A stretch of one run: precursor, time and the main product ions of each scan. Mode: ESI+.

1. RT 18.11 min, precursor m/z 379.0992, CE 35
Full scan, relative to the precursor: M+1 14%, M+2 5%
157.1119 31 / 183.9583 14 / 186.1155 26 / 254.9139 9 / 272.9786 28 / 274.9172 15 / 277.2362 12 / 280.9716 9
288.9789 100 / 290.8159 34 / 313.0346 37 / 316.1349 21 / 317.3169 21 / 318.9799 13 / 321.0515 60 / 323.0552 34
332.8027 96 / 333.7481 14 / 338.0464 14 / 349.2888 54 / 361.1321 58 / 362.4072 17

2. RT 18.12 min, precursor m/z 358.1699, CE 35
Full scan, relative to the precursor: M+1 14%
115.0484 6 / 178.8854 3 / 208.7862 11 / 258.1849 4 / 258.8021 27 / 294.8128 100 / 339.8881 13

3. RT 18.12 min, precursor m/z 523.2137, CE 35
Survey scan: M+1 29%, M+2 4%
165.0333 18 / 183.0090 100 / 314.9871 4

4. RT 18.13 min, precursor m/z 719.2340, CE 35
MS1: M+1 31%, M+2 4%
348.7715 17 / 353.0222 21 / 379.2968 18 / 393.0441 18 / 493.1017 20 / 527.3946 100 / 543.1522 52 / 548.6412 34
583.2424 44 / 621.3114 44 / 662.0830 11 / 701.1323 37

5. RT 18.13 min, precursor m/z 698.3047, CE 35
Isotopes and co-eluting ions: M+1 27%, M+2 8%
225.0685 38 / 337.2839 72 / 342.0074 68 / 526.7733 93 / 527.3786 100

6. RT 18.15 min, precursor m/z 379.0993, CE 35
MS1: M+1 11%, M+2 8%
145.1200 8 / 158.9856 8 / 181.1237 85 / 182.1559 20 / 217.0833 23 / 243.8507 8 / 246.9189 85 / 264.9947 24
272.2820 11 / 273.2383 40 / 275.9413 15 / 277.2995 8 / 287.3141 15 / 288.9058 29 / 290.0710 29 / 291.2169 26
315.1841 14 / 319.0290 13 / 332.1938 10 / 333.1913 69 / 349.0515 20 / 361.0439 100

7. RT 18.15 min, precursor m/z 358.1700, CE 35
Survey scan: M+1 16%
114.9635 5 / 208.9120 11 / 258.0535 6 / 258.7593 26 / 294.8613 100 / 340.6639 61

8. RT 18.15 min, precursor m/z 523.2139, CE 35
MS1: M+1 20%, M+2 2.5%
164.9348 16 / 182.9637 100 / 315.1497 4

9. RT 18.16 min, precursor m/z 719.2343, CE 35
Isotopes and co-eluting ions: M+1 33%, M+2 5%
254.2114 44 / 395.4720 25 / 542.7706 18 / 543.4506 55 / 552.7980 46 / 557.4315 31 / 571.0672 40 / 577.0808 100
619.5717 87

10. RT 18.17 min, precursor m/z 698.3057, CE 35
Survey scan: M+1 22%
458.6906 77 / 489.0773 32 / 505.0953 100 / 533.3430 35 / 535.9863 52 / 571.9321 57 / 593.6413 84 / 638.1553 30
661.9816 83 / 680.1673 75

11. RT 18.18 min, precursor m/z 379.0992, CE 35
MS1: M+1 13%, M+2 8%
130.0607 8 / 180.9082 35 / 198.0412 15 / 201.9885 6 / 246.0755 7 / 247.1522 17 / 255.1374 16 / 264.2307 15
274.0616 6 / 277.1158 9 / 289.1322 22 / 291.2884 7 / 297.0167 14 / 307.3530 16 / 313.2666 6 / 314.1977 7
318.8945 6 / 332.9918 30 / 335.0957 10 / 350.9383 8 / 355.2372 21 / 361.0500 100

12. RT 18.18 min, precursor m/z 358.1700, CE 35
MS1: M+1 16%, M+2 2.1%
114.9780 7 / 150.0298 3 / 208.8517 11 / 258.0130 4 / 258.7561 25 / 294.8387 100 / 339.7651 11

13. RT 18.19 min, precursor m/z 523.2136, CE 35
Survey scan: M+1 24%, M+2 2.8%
165.0906 17 / 183.0952 100

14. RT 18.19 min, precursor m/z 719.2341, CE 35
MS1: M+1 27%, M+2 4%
436.7993 99 / 464.4940 84 / 481.3054 27 / 504.8849 51 / 510.9083 50 / 520.9679 100 / 539.0865 36 / 701.2723 34

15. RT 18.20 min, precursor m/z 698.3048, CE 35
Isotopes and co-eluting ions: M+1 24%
374.0595 100 / 585.5998 93

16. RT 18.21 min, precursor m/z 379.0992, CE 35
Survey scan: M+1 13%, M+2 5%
181.1849 38 / 202.0930 17 / 231.0701 23 / 234.9538 29 / 243.1237 100 / 247.0990 73 / 263.2145 28 / 265.3321 28
271.0383 17 / 277.0848 57 / 283.9462 20 / 288.8569 46 / 290.1663 27 / 291.0655 47 / 316.7824 16 / 332.1903 32
333.1854 74 / 335.2193 26 / 336.2717 18 / 347.7480 23 / 351.1969 61 / 360.9710 64

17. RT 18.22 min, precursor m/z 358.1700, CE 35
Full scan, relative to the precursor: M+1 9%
114.9516 8 / 178.9638 3 / 208.8203 13 / 257.9961 4 / 258.8403 36 / 294.2717 21 / 294.9876 100 / 339.3811 5
340.0280 4 / 340.7484 79

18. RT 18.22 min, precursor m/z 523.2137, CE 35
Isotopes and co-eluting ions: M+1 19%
165.0104 17 / 183.0384 100

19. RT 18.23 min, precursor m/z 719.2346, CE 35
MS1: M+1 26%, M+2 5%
365.0294 26 / 395.1885 78 / 405.4044 38 / 527.4528 94 / 537.5555 100 / 585.0170 48 / 641.1797 24 / 701.5894 64

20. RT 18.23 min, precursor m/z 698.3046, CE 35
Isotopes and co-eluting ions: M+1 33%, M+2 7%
494.3524 100 / 566.5231 53 / 633.7972 16 / 651.1990 27

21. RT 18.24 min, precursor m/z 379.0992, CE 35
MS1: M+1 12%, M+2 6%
181.1582 12 / 182.1036 16 / 217.0214 30 / 247.2542 70 / 248.8607 15 / 259.0963 7 / 262.9648 31 / 273.1003 25
277.3307 18 / 287.2305 13 / 291.1396 6 / 297.1682 24 / 306.9916 6 / 317.1757 8 / 321.1964 32 / 333.1750 16
335.0541 7 / 342.2786 6 / 343.0263 13 / 349.2023 16 / 360.4266 41 / 361.3167 100

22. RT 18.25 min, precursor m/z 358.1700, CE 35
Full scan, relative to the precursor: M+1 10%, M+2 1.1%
114.9782 6 / 209.0095 10 / 258.1524 7 / 258.8589 27 / 294.1703 10 / 294.8874 100 / 339.7637 14 / 340.6825 68

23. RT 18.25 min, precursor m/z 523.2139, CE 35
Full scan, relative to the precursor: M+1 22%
165.0623 16 / 182.9930 100

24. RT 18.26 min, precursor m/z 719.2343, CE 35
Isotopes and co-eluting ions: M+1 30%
296.9651 26 / 379.2952 72 / 395.4589 25 / 396.2463 60 / 527.2005 26 / 528.9714 29 / 539.1443 41 / 543.1563 27
584.8909 78 / 587.1831 65 / 628.7739 42 / 630.5222 83 / 684.4037 100

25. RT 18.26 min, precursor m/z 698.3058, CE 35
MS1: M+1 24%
447.8038 54 / 568.1400 35 / 606.5715 23 / 607.8989 100 / 652.0724 55

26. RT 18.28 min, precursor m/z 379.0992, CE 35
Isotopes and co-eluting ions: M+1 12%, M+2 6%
170.9324 8 / 177.1594 9 / 181.1317 46 / 207.1792 9 / 213.2306 50 / 229.8097 5 / 231.1097 18 / 234.9998 12
246.9367 57 / 254.8102 9 / 263.2197 4 / 265.1317 27 / 277.1323 15 / 288.6848 6 / 312.8999 37 / 317.1718 20
332.9931 57 / 335.2281 5 / 349.1862 23 / 361.0800 100 / 363.2465 11

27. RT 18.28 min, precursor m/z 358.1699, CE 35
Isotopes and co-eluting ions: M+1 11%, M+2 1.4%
115.0453 5 / 208.8784 15 / 257.9412 5 / 258.8508 35 / 294.3509 22 / 294.9845 100 / 339.9395 20 / 340.6521 64

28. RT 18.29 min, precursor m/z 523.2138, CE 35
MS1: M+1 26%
165.0788 14 / 182.9811 100 / 315.1718 5

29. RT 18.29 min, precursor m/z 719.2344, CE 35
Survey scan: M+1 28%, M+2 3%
319.3773 12 / 362.3682 36 / 397.0335 44 / 477.2480 48 / 527.0956 12 / 539.3895 100 / 585.2265 15 / 593.4715 20

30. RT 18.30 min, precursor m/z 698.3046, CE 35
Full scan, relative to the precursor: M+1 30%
608.6021 51 / 633.8765 33 / 654.5613 100

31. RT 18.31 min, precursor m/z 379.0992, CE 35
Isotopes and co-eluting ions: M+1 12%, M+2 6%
180.1445 14 / 180.9864 36 / 181.9482 33 / 184.8608 16 / 220.9951 20 / 231.0602 16 / 247.0129 99 / 262.8701 32
272.9962 17 / 288.1921 20 / 289.3311 21 / 291.0818 27 / 313.0078 49 / 317.1922 14 / 318.9424 29 / 321.2816 25
332.4121 27 / 333.2757 65 / 335.1628 24 / 349.0174 38 / 360.2776 46 / 361.2070 100

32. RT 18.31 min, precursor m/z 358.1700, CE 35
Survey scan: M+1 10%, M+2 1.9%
114.9994 7 / 208.9244 14 / 226.1122 3 / 257.9952 10 / 258.9075 29 / 295.0633 100 / 339.3237 6 / 339.9381 4
340.6952 78

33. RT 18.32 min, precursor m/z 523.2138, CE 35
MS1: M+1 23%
165.0573 16 / 182.9872 100 / 315.1183 3

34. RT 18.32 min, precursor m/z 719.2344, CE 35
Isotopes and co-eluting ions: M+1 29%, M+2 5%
216.9166 27 / 355.1685 99 / 395.1638 100 / 481.4051 70 / 529.3884 68 / 557.0673 42 / 587.0668 34 / 592.6339 46
621.4077 19

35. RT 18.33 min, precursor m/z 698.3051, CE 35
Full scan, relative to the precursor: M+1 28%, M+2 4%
400.1269 8 / 421.9609 15 / 486.4731 17 / 526.8158 48 / 679.8806 100

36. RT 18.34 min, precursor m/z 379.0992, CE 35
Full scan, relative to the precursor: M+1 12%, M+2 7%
126.9532 11 / 181.0303 39 / 200.8110 12 / 217.1059 11 / 230.9722 24 / 240.9298 32 / 242.9986 36 / 247.1166 87
264.9736 14 / 272.0892 10 / 273.9993 21 / 277.0653 26 / 289.0446 28 / 317.3205 16 / 319.2032 28 / 330.9057 11
333.1660 62 / 334.1117 13 / 334.7667 13 / 350.1884 28 / 361.2547 100 / 363.0422 15

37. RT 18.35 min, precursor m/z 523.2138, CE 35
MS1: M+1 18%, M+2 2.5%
164.9666 16 / 183.0305 100 / 315.0392 4

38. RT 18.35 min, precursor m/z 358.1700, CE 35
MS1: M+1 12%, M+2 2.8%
114.9558 7 / 150.0772 3 / 163.0051 3 / 208.7864 13 / 258.0315 5 / 258.8559 32 / 293.8370 5 / 294.8911 100
339.8067 11

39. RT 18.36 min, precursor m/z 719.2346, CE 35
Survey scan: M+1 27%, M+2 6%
365.3451 29 / 453.1569 67 / 497.0576 100 / 553.0224 73 / 585.5329 76 / 614.9764 78 / 629.3371 89 / 655.8796 63
674.7442 37 / 689.1769 20 / 701.3275 75

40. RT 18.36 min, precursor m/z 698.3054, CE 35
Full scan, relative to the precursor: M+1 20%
388.3718 33 / 391.8462 80 / 620.3825 100 / 679.9808 60

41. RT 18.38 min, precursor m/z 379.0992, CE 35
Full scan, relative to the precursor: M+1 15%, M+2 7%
120.8454 17 / 161.9516 20 / 180.0509 19 / 181.0324 100 / 231.2003 85 / 247.0811 31 / 272.9526 28 / 274.1494 87
281.1290 27 / 289.0741 51 / 298.1283 84 / 301.1077 22 / 313.2294 20 / 314.0510 43 / 316.8224 57 / 319.2542 21
331.2023 20 / 331.8634 17 / 333.2139 73 / 349.6964 36 / 360.2976 20 / 361.2029 95

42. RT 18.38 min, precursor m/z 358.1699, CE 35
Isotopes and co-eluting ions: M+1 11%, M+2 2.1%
114.9490 7 / 208.8410 14 / 240.8789 3 / 258.1513 12 / 258.8752 29 / 294.3062 17 / 294.9334 100 / 339.8719 16

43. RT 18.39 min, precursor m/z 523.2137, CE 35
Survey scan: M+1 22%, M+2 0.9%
164.9985 14 / 182.9766 100

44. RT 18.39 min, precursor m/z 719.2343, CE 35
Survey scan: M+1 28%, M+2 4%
259.0768 41 / 379.2863 93 / 394.9698 49 / 414.9240 41 / 434.9720 52 / 586.9423 100 / 673.2368 25

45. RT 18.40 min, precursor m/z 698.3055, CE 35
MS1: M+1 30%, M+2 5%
295.1356 100 / 580.7429 26 / 669.5626 78

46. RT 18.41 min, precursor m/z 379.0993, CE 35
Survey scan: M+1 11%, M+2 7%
180.9867 100 / 216.9238 29 / 242.7292 23 / 246.9992 100 / 261.2686 32 / 263.0664 40 / 264.9062 68 / 272.0977 25
274.1066 17 / 277.1122 16 / 294.1618 16 / 300.2324 15 / 307.1046 48 / 313.0907 52 / 319.3185 27 / 321.0426 31
324.0919 25 / 332.1975 20 / 333.0852 85 / 333.7629 14 / 335.3058 16 / 361.1504 32

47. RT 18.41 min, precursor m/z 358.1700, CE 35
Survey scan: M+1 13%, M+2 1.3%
114.9366 6 / 208.8413 12 / 257.8317 4 / 258.8276 33 / 294.8411 100 / 340.0425 17 / 340.8223 50

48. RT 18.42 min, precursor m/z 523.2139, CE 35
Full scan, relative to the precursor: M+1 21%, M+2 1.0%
165.0226 15 / 183.0953 100

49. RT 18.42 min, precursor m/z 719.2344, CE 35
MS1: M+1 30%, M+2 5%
379.3298 22 / 508.4376 100 / 511.1711 27 / 518.9147 24 / 557.2355 34 / 587.4218 28 / 598.5934 51 / 606.8859 27

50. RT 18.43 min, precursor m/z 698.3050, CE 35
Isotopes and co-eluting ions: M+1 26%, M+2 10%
358.0180 38 / 442.5018 29 / 516.2028 31 / 518.0013 38 / 588.0093 43 / 609.6262 52 / 686.8124 100

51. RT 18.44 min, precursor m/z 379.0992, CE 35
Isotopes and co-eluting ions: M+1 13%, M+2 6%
165.0816 14 / 180.9832 51 / 192.8559 27 / 231.0217 17 / 245.0817 16 / 246.8156 100 / 248.9962 29 / 255.2102 18
265.3016 14 / 301.9861 54 / 305.7959 16 / 314.2599 23 / 318.8203 22 / 321.3034 19 / 324.3094 18 / 333.0409 96
334.7594 27 / 342.8218 24 / 348.8780 17 / 349.9146 14 / 350.8338 18 / 361.3145 51

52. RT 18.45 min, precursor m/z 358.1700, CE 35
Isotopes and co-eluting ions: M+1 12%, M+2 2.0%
114.9638 6 / 208.9032 11 / 257.7419 3 / 258.7643 28 / 294.0446 6 / 294.9909 100 / 339.6734 9 / 340.6650 70

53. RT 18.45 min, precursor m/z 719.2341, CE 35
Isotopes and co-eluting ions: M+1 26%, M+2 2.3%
379.3654 55 / 391.1149 57 / 395.2627 55 / 439.0457 42 / 464.9500 35 / 504.9434 63 / 510.4302 42 / 682.0453 100

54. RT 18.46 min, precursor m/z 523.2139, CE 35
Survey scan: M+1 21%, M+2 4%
164.9831 17 / 183.0105 100

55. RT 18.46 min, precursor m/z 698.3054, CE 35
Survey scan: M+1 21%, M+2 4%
497.0247 95 / 567.7947 67 / 572.8998 100 / 594.2035 41

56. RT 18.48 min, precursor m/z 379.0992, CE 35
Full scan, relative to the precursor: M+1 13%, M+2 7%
134.8921 15 / 140.8496 15 / 181.0643 54 / 187.1253 25 / 198.9789 36 / 225.1515 17 / 226.9811 36 / 230.0063 20
231.0622 22 / 247.0297 65 / 261.9156 34 / 279.2109 13 / 291.0885 72 / 296.8469 17 / 314.2266 40 / 323.0862 20
333.0800 63 / 351.3687 17 / 355.0774 44 / 355.8458 22 / 360.3328 22 / 361.0847 100

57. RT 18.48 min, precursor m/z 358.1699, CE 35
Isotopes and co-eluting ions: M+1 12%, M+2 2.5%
115.0216 7 / 178.8304 4 / 208.7838 16 / 258.0781 6 / 258.8380 32 / 294.2809 12 / 294.9037 100 / 339.8382 13
340.7452 69

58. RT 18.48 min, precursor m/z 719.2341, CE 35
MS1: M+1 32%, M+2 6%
301.1262 31 / 330.0688 37 / 410.1124 37 / 511.2753 17 / 589.1032 100 / 701.4173 53

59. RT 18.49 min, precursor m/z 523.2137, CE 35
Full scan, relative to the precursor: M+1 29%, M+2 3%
164.9583 14 / 182.9750 100

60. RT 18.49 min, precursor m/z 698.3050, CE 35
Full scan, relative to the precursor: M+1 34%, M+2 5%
221.2073 24 / 319.1710 13 / 490.4089 34 / 508.2485 60 / 536.0294 31 / 563.9717 15 / 620.1472 85 / 652.4193 100
679.8676 48

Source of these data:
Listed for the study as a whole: Petroselinum crispum, blank sample
Acquired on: LTQ-FT (Thermo Fisher Scientific)
Run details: tissue: shoot; treatment: cultivation shelf grown, 15N labeled; organism: Petroselinum crispum; cultivar: Paramount
Title: LC-MS analysis of parsley
